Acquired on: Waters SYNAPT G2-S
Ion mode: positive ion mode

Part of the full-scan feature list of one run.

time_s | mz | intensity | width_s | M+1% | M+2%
424 | 459.197 | 2.8e3 | 37 | - | -
424 | 215.180 | 2.4e3 | 20 | - | -
424 | 199.149 | 2.4e3 | 25 | - | -
424 | 263.200 | 2.2e3 | 17 | - | -
424 | 291.158 | 2.1e3 | 70 | - | -
424 | 247.133 | 1.7e3 | 66 | - | -
424 | 337.201 | 1.5e3 | 37 | - | -
424 | 421.221 | 1.2e3 | 25 | - | -
424 | 303.194 | 1.0e3 | 46 | - | -
424 | 649.356 | 1.0e3 | 29 | - | -
424 | 457.240 | 9.9e2 | 20 | - | -
424 | 523.286 | 9.6e2 | 32 | - | -
424 | 300.217 | 8.5e2 | 29 | - | -
424 | 567.276 | 6.8e2 | 20 | - | -
429 | 517.220 | 2.5e3 | 24 | - | -
429 | 309.168 | 2.1e3 | 82 | - | -
429 | 537.265 | 1.1e3 | 37 | - | -
429 | 525.265 | 8.0e2 | 25 | - | -
429 | 173.078 | 7.1e2 | 36 | - | -
429 | 519.255 | 6.8e2 | 49 | - | -
433 | 467.224 | 2.7e3 | 17 | 26 | -
433 | 533.315 | 1.4e3 | 15 | - | -
433 | 243.211 | 7.8e2 | 49 | - | -
433 | 371.165 | 7.8e2 | 24 | - | -
433 | 551.281 | 7.3e2 | 33 | - | -
433 | 493.243 | 7.0e2 | 24 | - | -
436 | 267.194 | 2.4e3 | 20 | - | -
436 | 543.316 | 6.3e2 | 25 | - | -
436 | 181.072 | 5.6e2 | 92 | - | -
436 | 249.148 | 3.7e2 | 32 | - | -
441 | 535.248 | 2.8e3 | 24 | - | -
441 | 337.236 | 2.7e3 | 12 | - | -
441 | 455.263 | 2.4e3 | 15 | - | -
441 | 387.252 | 1.5e3 | 28 | - | -
441 | 261.221 | 1.4e3 | 13 | - | -
441 | 487.226 | 1.1e3 | 25 | - | -
441 | 475.231 | 8.7e2 | 24 | - | -
441 | 401.230 | 7.2e2 | 17 | - | -
441 | 383.166 | 7.1e2 | 15 | - | -
441 | 481.277 | 5.5e2 | 40 | - | -
441 | 503.262 | 4.4e2 | 28 | - | -
444 | 495.256 | 2.5e3 | 17 | - | -
444 | 491.226 | 6.9e2 | 17 | - | -
444 | 493.236 | 4.2e2 | 23 | - | -
444 | 417.221 | 3.7e2 | 25 | - | -
444 | 156.044 | 3.4e2 | 32 | - | -
444 | 343.186 | 3.3e2 | 28 | - | -
449 | 441.184 | 1.7e3 | 13 | - | -
449 | 464.281 | 9.8e2 | 32 | - | -
449 | 507.254 | 9.5e2 | 57 | - | -
449 | 559.250 | 6.5e2 | 24 | - | -
449 | 137.965 | 2.8e2 | 116 | - | -
453 | 465.286 | 5.2e2 | 28 | - | -
453 | 414.272 | 3.9e2 | 36 | - | -
453 | 201.957 | 3.9e2 | 40 | - | -
457 | 245.079 | 2.5e3 | 12 | - | -
457 | 471.257 | 2.3e3 | 15 | 27 | -
457 | 537.302 | 2.0e3 | 20 | - | -
457 | 497.270 | 1.2e3 | 20 | - | -
457 | 463.229 | 1.1e3 | 20 | - | -
457 | 581.328 | 8.6e2 | 15 | - | -
457 | 429.239 | 5.2e2 | 31 | - | -
457 | 505.276 | 4.9e2 | 36 | - | -
457 | 393.222 | 4.8e2 | 20 | - | -
457 | 149.024 | 4.0e2 | 32 | - | -
457 | 423.233 | 3.5e2 | 20 | - | -
457 | 110.009 | 3.3e2 | 31 | - | -
457 | 271.243 | 3.2e2 | 28 | - | -
461 | 228.269 | 1.0e3 | 23 | - | -
461 | 483.293 | 3.0e2 | 25 | - | -
461 | 239.088 | 3.0e2 | 20 | - | -
464 | 491.262 | 1.3e3 | 20 | - | -
464 | 140.992 | 6.4e2 | 23 | - | -
464 | 403.208 | 5.1e2 | 23 | - | -
464 | 359.220 | 4.2e2 | 33 | - | -
469 | 141.984 | 2.5e3 | 124 | - | -
469 | 443.201 | 2.2e3 | 28 | - | -
469 | 350.254 | 2.0e3 | 25 | 27 | 14
469 | 117.960 | 1.2e3 | 124 | - | -
469 | 507.292 | 5.6e2 | 28 | - | -
469 | 463.266 | 4.9e2 | 28 | - | -
469 | 120.081 | 3.8e2 | 33 | - | -
469 | 221.152 | 3.5e2 | 44 | - | -
469 | 178.123 | 2.5e2 | 63 | - | -
472 | 509.307 | 2.2e2 | 31 | - | -
477 | 143.981 | 5.5e2 | 92 | - | -
477 | 329.208 | 4.7e2 | 59 | - | -
477 | 145.955 | 3.7e2 | 20 | - | -
477 | 134.071 | 2.9e2 | 44 | - | -
477 | 167.986 | 2.9e2 | 35 | - | -
477 | 289.129 | 2.0e2 | 31 | - | -
477 | 245.880 | 2.0e2 | 61 | - | -
477 | 489.193 | 1.9e2 | 39 | - | -
481 | 249.185 | 1.0e3 | 16 | - | -
481 | 152.023 | 1.8e2 | 28 | - | -
485 | 337.235 | 1.3e3 | 15 | - | -
489 | 115.964 | 2.6e3 | 124 | - | -
489 | 307.188 | 1.7e3 | 16 | - | -
489 | 385.177 | 1.2e3 | 43 | 36 | -
489 | 259.167 | 6.3e2 | 33 | - | -
489 | 235.207 | 4.4e2 | 48 | - | -
489 | 351.213 | 3.8e2 | 39 | - | -
489 | 247.169 | 3.5e2 | 28 | - | -
489 | 133.101 | 2.3e2 | 33 | - | -
489 | 104.071 | 2.1e2 | 40 | - | -
492 | 295.229 | 4.8e2 | 20 | - | -
492 | 101.964 | 3.6e2 | 120 | - | -
492 | 149.022 | 2.3e2 | 23 | - | -
492 | 227.127 | 2.2e2 | 44 | - | -
497 | 395.239 | 2.3e3 | 28 | - | -
497 | 249.184 | 8.0e2 | 44 | - | -
497 | 143.960 | 6.1e2 | 109 | - | -
497 | 213.110 | 3.4e2 | 35 | - | -
497 | 215.889 | 3.2e2 | 59 | - | -
497 | 327.192 | 2.1e2 | 36 | - | -
497 | 217.885 | 1.6e2 | 41 | - | -
500 | 385.179 | 1.4e3 | 36 | 29 | -
500 | 132.056 | 3.9e2 | 127 | - | -
500 | 107.060 | 2.4e2 | 28 | - | -
500 | 291.193 | 1.2e2 | 20 | - | -
505 | 124.965 | 1.8e3 | 107 | - | -
505 | 286.310 | 1.8e3 | 16 | - | -
505 | 436.345 | 9.2e2 | 28 | - | -
505 | 165.991 | 7.4e2 | 104 | - | -
505 | 243.122 | 3.1e2 | 72 | - | -
505 | 112.968 | 3.1e2 | 92 | - | -
505 | 301.161 | 2.2e2 | 39 | - | -
508 | 133.975 | 4.1e2 | 91 | - | -
508 | 101.957 | 3.6e2 | 31 | - | -
508 | 128.958 | 2.5e2 | 36 | - | -
508 | 119.957 | 2.3e2 | 89 | - | -
508 | 101.011 | 1.8e2 | 44 | - | -
508 | 330.336 | 1.7e2 | 21 | - | -
513 | 133.064 | 1.6e3 | 132 | - | -
513 | 263.198 | 1.5e3 | 20 | - | -
513 | 235.169 | 1.3e3 | 28 | - | -
513 | 102.955 | 6.3e2 | 107 | - | -
513 | 174.090 | 4.8e2 | 31 | - | -
513 | 315.193 | 4.0e2 | 48 | - | -
513 | 287.200 | 3.8e2 | 23 | - | -
513 | 293.211 | 3.6e2 | 56 | - | -
513 | 116.971 | 3.5e2 | 79 | - | -
513 | 142.986 | 3.5e2 | 87 | - | -
513 | 176.119 | 2.5e2 | 51 | - | -
513 | 133.930 | 2.3e2 | 52 | - | -
517 | 360.362 | 1.0e3 | 15 | - | -
517 | 100.510 | 1.0e3 | 76 | - | -
517 | 358.369 | 9.5e2 | 12 | - | -
517 | 304.300 | 3.8e2 | 36 | - | -
517 | 104.955 | 3.0e2 | 25 | - | -
517 | 279.231 | 2.1e2 | 40 | - | -
520 | 379.246 | 7.3e2 | 20 | - | -
520 | 105.070 | 6.2e2 | 12 | - | -
520 | 140.991 | 4.5e2 | 33 | - | -
520 | 351.192 | 4.1e2 | 15 | - | -
520 | 105.034 | 4.0e2 | 36 | - | -
520 | 167.987 | 3.9e2 | 51 | - | -
520 | 313.238 | 3.3e2 | 32 | - | -
520 | 135.970 | 2.2e2 | 69 | - | -
525 | 149.024 | 2.0e3 | 25 | - | -
525 | 430.389 | 1.7e3 | 13 | - | -
525 | 126.960 | 9.6e2 | 76 | - | -
525 | 243.884 | 4.7e2 | 132 | - | -
525 | 236.170 | 4.7e2 | 68 | - | -
528 | 219.175 | 9.5e2 | 23 | - | -
528 | 361.236 | 3.6e2 | 23 | - | -
528 | 317.208 | 3.3e2 | 25 | - | -
528 | 360.249 | 3.2e2 | 28 | - | -
528 | 182.962 | 2.7e2 | 84 | - | -
528 | 333.152 | 2.6e2 | 44 | - | -
533 | 277.215 | 7.5e2 | 25 | - | -
533 | 318.123 | 5.2e2 | 35 | - | -
533 | 261.114 | 3.2e2 | 48 | - | -
533 | 284.813 | 2.7e2 | 59 | - | -
536 | 140.995 | 5.2e2 | 79 | - | -
536 | 397.321 | 4.6e2 | 25 | - | -
536 | 233.078 | 4.5e2 | 59 | - | -
541 | 508.383 | 7.7e2 | 25 | - | -
541 | 118.975 | 1.8e2 | 23 | - | -
545 | 226.159 | 9.2e2 | 73 | - | -
545 | 156.042 | 6.6e2 | 155 | - | -
545 | 104.071 | 5.3e2 | 32 | - | -
545 | 157.084 | 2.9e2 | 56 | - | -
545 | 169.036 | 2.6e2 | 40 | - | -
545 | 445.167 | 2.4e2 | 56 | - | -
548 | 464.308 | 2.6e3 | 20 | - | -
548 | 313.214 | 2.1e3 | 32 | - | -
548 | 550.431 | 2.1e3 | 20 | 24 | -
548 | 291.230 | 1.0e3 | 20 | 29 | -
548 | 149.133 | 1.9e2 | 33 | - | -
553 | 282.279 | 2.4e3 | 17 | - | -
553 | 311.220 | 2.3e3 | 20 | - | -
553 | 366.240 | 1.9e3 | 17 | - | -
553 | 401.150 | 3.8e2 | 20 | - | -
553 | 134.069 | 3.7e2 | 60 | - | -
553 | 242.846 | 2.6e2 | 28 | - | -
553 | 707.494 | 2.6e2 | 37 | - | -
556 | 311.126 | 2.8e3 | 17 | - | -
556 | 315.229 | 1.6e3 | 13 | - | -
556 | 327.100 | 1.5e3 | 17 | - | -
556 | 399.213 | 1.0e3 | 17 | - | -
556 | 343.134 | 8.6e2 | 20 | - | -
556 | 575.412 | 5.7e2 | 24 | - | -
556 | 381.261 | 5.1e2 | 28 | - | -
556 | 100.076 | 3.0e2 | 33 | - | -
561 | 305.245 | 1.2e3 | 20 | - | -
561 | 343.128 | 6.4e2 | 37 | - | -
561 | 531.384 | 6.1e2 | 25 | - | -
561 | 399.272 | 5.8e2 | 28 | - | -
561 | 236.999 | 3.6e2 | 85 | - | -
561 | 457.270 | 2.8e2 | 21 | - | -
561 | 307.223 | 2.8e2 | 17 | - | -
565 | 473.345 | 2.8e3 | 20 | - | -
565 | 535.321 | 2.0e3 | 28 | - | -
565 | 427.210 | 6.4e2 | 17 | - | -
565 | 160.097 | 6.2e2 | 76 | - | -
565 | 150.104 | 5.7e2 | 24 | - | -
565 | 622.473 | 4.5e2 | 25 | - | -
570 | 447.272 | 1.2e3 | 15 | - | -
570 | 487.361 | 9.9e2 | 33 | - | -
570 | 236.167 | 6.7e2 | 101 | - | -
570 | 152.023 | 6.0e2 | 57 | - | -
570 | 663.466 | 5.6e2 | 20 | - | -
570 | 359.198 | 5.4e2 | 20 | - | -
570 | 621.270 | 4.3e2 | 60 | - | -
570 | 229.156 | 4.2e2 | 100 | - | -
570 | 114.092 | 3.9e2 | 140 | - | -
570 | 577.246 | 3.8e2 | 100 | - | -
570 | 545.401 | 3.7e2 | 15 | - | -
570 | 489.194 | 3.6e2 | 121 | - | -
570 | 293.172 | 3.5e2 | 25 | - | -
570 | 623.287 | 2.8e2 | 25 | - | -
570 | 128.955 | 2.6e2 | 40 | - | -
573 | 373.232 | 1.7e3 | 12 | - | -
573 | 405.173 | 1.2e3 | 173 | - | -
573 | 337.105 | 1.1e3 | 80 | - | -
573 | 319.260 | 6.5e2 | 28 | - | -
573 | 664.519 | 6.4e2 | 28 | - | -
573 | 285.205 | 6.1e2 | 48 | - | -
573 | 284.820 | 5.5e2 | 48 | - | -
573 | 467.294 | 4.9e2 | 17 | - | -
573 | 187.096 | 4.1e2 | 57 | - | -
573 | 164.931 | 4.1e2 | 52 | - | -
573 | 376.220 | 3.7e2 | 48 | - | -
573 | 302.079 | 3.5e2 | 124 | - | -
573 | 329.209 | 3.1e2 | 33 | - | -
573 | 316.763 | 2.6e2 | 65 | - | -
577 | 184.889 | 2.2e3 | 69 | - | -
577 | 383.277 | 1.8e3 | 28 | - | -
577 | 171.150 | 1.6e3 | 265 | 20 | -
577 | 187.127 | 1.4e3 | 181 | - | -
577 | 427.302 | 1.4e3 | 12 | - | -
577 | 339.250 | 8.7e2 | 20 | - | -
577 | 151.098 | 5.7e2 | 120 | - | -
577 | 329.230 | 5.0e2 | 53 | - | -
577 | 343.222 | 4.5e2 | 33 | - | -
577 | 391.282 | 4.5e2 | 28 | - | -
577 | 141.067 | 4.4e2 | 60 | - | -
577 | 110.060 | 2.6e2 | 33 | - | -
577 | 162.113 | 2.4e2 | 45 | - | -
577 | 179.118 | 2.2e2 | 72 | - | -
581 | 337.235 | 2.6e3 | 17 | 20 | -
581 | 413.287 | 1.6e3 | 12 | - | -
581 | 326.379 | 1.2e3 | 57 | - | -
581 | 471.329 | 8.3e2 | 16 | - | -
581 | 459.310 | 7.7e2 | 20 | - | -
581 | 398.242 | 6.5e2 | 33 | - | -
581 | 136.049 | 6.5e2 | 57 | - | -
581 | 231.122 | 4.9e2 | 112 | - | -
581 | 353.209 | 4.8e2 | 143 | - | -
581 | 174.083 | 4.7e2 | 20 | - | -
581 | 320.863 | 3.9e2 | 53 | - | -
581 | 201.112 | 3.9e2 | 65 | - | -
581 | 449.198 | 3.8e2 | 85 | - | -
581 | 258.823 | 3.8e2 | 71 | - | -
581 | 190.096 | 3.6e2 | 32 | - | -
581 | 304.300 | 3.4e2 | 120 | - | -
581 | 333.277 | 3.4e2 | 25 | - | -
581 | 138.055 | 3.1e2 | 28 | - | -
581 | 221.162 | 2.5e2 | 33 | - | -
585 | 200.863 | 1.6e3 | 65 | - | -
585 | 350.260 | 8.6e2 | 48 | - | -
585 | 284.296 | 8.1e2 | 28 | - | -
585 | 215.090 | 7.4e2 | 109 | - | -
585 | 271.187 | 6.9e2 | 48 | - | -
585 | 425.288 | 4.7e2 | 23 | - | -
585 | 178.124 | 4.4e2 | 65 | - | -
585 | 300.788 | 4.1e2 | 40 | - | -
585 | 137.071 | 4.0e2 | 104 | - | -
585 | 258.280 | 3.8e2 | 84 | - | -
585 | 377.211 | 3.4e2 | 37 | - | -
585 | 121.040 | 3.1e2 | 113 | - | -
585 | 150.091 | 2.6e2 | 33 | - | -
585 | 227.162 | 2.2e2 | 53 | - | -
590 | 171.100 | 1.3e3 | 247 | - | -
590 | 216.837 | 1.3e3 | 73 | - | -
590 | 353.266 | 7.5e2 | 16 | - | -
590 | 230.139 | 6.8e2 | 32 | - | -
590 | 220.113 | 6.5e2 | 72 | - | -
590 | 336.838 | 5.9e2 | 35 | - | -
590 | 549.195 | 4.2e2 | 61 | - | -
590 | 533.218 | 3.9e2 | 48 | - | -
590 | 705.132 | 3.8e2 | 64 | - | -
590 | 637.248 | 3.7e2 | 64 | - | -
590 | 284.824 | 3.7e2 | 48 | - | -
590 | 285.131 | 3.7e2 | 148 | - | -
590 | 229.105 | 3.5e2 | 204 | - | -
590 | 472.808 | 3.3e2 | 45 | - | -
590 | 420.885 | 3.3e2 | 92 | - | -
590 | 274.098 | 3.0e2 | 137 | - | -
590 | 681.272 | 2.8e2 | 28 | - | -
590 | 182.080 | 2.7e2 | 25 | - | -
590 | 100.076 | 2.7e2 | 45 | - | -
593 | 114.067 | 1.8e3 | 124 | - | -
593 | 250.178 | 9.5e2 | 16 | - | -
593 | 315.180 | 9.2e2 | 60 | - | -
593 | 268.850 | 7.6e2 | 60 | - | -
593 | 449.203 | 4.0e2 | 48 | - | -
593 | 216.129 | 3.7e2 | 179 | - | -
593 | 178.121 | 3.6e2 | 32 | - | -
593 | 134.097 | 3.4e2 | 23 | - | -
593 | 284.812 | 3.2e2 | 25 | - | -
598 | 385.271 | 2.6e3 | 16 | - | -
598 | 199.181 | 1.2e3 | 172 | - | -
598 | 207.111 | 9.1e2 | 61 | - | -
598 | 216.923 | 5.7e2 | 84 | - | -
598 | 232.811 | 5.6e2 | 56 | - | -
598 | 352.897 | 4.3e2 | 99 | - | -
598 | 361.245 | 3.0e2 | 23 | - | -
598 | 152.082 | 2.7e2 | 32 | - | -
598 | 357.114 | 2.4e2 | 61 | - | -
598 | 222.850 | 2.3e2 | 56 | - | -
598 | 406.177 | 1.9e2 | 40 | - | -
601 | 273.095 | 2.1e3 | 244 | - | -
601 | 361.147 | 1.7e3 | 247 | - | -
601 | 245.100 | 9.7e2 | 232 | - | -
601 | 333.154 | 5.0e2 | 52 | - | -
601 | 274.870 | 4.8e2 | 43 | - | -
601 | 347.292 | 4.5e2 | 20 | - | -
601 | 135.003 | 3.7e2 | 125 | - | -
601 | 609.260 | 3.6e2 | 36 | - | -
601 | 558.095 | 3.2e2 | 59 | - | -
601 | 130.086 | 3.2e2 | 51 | - | -
601 | 181.115 | 2.5e2 | 31 | - | -
601 | 154.097 | 2.4e2 | 36 | - | -
605 | 279.094 | 2.4e3 | 180 | 23 | -
605 | 301.076 | 2.0e3 | 84 | - | -
605 | 182.058 | 1.9e3 | 112 | - | -
605 | 261.110 | 1.1e3 | 172 | - | -
605 | 122.097 | 9.8e2 | 120 | - | -
605 | 109.076 | 9.7e2 | 107 | - | -
605 | 243.120 | 8.6e2 | 84 | - | -
605 | 466.320 | 8.0e2 | 28 | - | -
605 | 332.331 | 7.1e2 | 116 | - | -
605 | 303.105 | 6.0e2 | 56 | - | -
605 | 187.145 | 4.8e2 | 96 | - | -
605 | 761.571 | 3.2e2 | 16 | - | -
605 | 157.083 | 3.2e2 | 20 | - | -
605 | 653.284 | 2.5e2 | 56 | - | -
605 | 126.092 | 2.3e2 | 40 | - | -
609 | 317.121 | 2.7e3 | 244 | - | -
609 | 230.248 | 8.4e2 | 153 | - | -
609 | 382.315 | 6.6e2 | 99 | - | -
609 | 247.167 | 5.6e2 | 31 | - | -
609 | 227.126 | 4.2e2 | 101 | - | -
609 | 203.129 | 3.2e2 | 81 | - | -
609 | 104.071 | 3.2e2 | 48 | - | -
609 | 566.886 | 3.0e2 | 61 | - | -
609 | 343.171 | 2.9e2 | 36 | - | -
613 | 333.150 | 5.9e2 | 101 | - | -
613 | 347.131 | 4.1e2 | 136 | - | -
613 | 234.895 | 4.1e2 | 64 | - | -
613 | 195.124 | 4.1e2 | 101 | - | -
613 | 509.196 | 3.1e2 | 84 | - | -
613 | 675.301 | 2.6e2 | 64 | - | -
613 | 287.148 | 2.5e2 | 25 | - | -
613 | 273.131 | 2.5e2 | 45 | - | -
613 | 164.107 | 2.4e2 | 48 | - | -
618 | 383.313 | 1.2e3 | 16 | - | -
618 | 201.074 | 1.1e3 | 247 | - | -
618 | 137.108 | 9.8e2 | 104 | - | -
618 | 153.114 | 4.3e2 | 159 | - | -
618 | 284.293 | 4.1e2 | 16 | - | -
618 | 194.129 | 3.6e2 | 191 | - | -
618 | 631.274 | 3.4e2 | 51 | - | -
618 | 587.247 | 3.1e2 | 40 | - | -
621 | 261.131 | 1.0e3 | 148 | - | -
621 | 349.271 | 7.2e2 | 25 | - | -
621 | 381.107 | 3.6e2 | 44 | - | -
621 | 536.165 | 2.5e2 | 31 | - | -
621 | 329.157 | 2.5e2 | 28 | - | -
626 | 273.168 | 1.9e3 | 244 | - | -
626 | 180.114 | 4.1e2 | 144 | - | -
626 | 167.080 | 3.7e2 | 216 | - | -
626 | 498.899 | 3.0e2 | 36 | - | -
626 | 192.138 | 2.6e2 | 20 | - | -
626 | 178.098 | 2.6e2 | 56 | - | -
626 | 429.318 | 2.3e2 | 51 | - | -
629 | 338.284 | 2.5e3 | 16 | - | -
629 | 318.124 | 6.1e2 | 76 | - | -
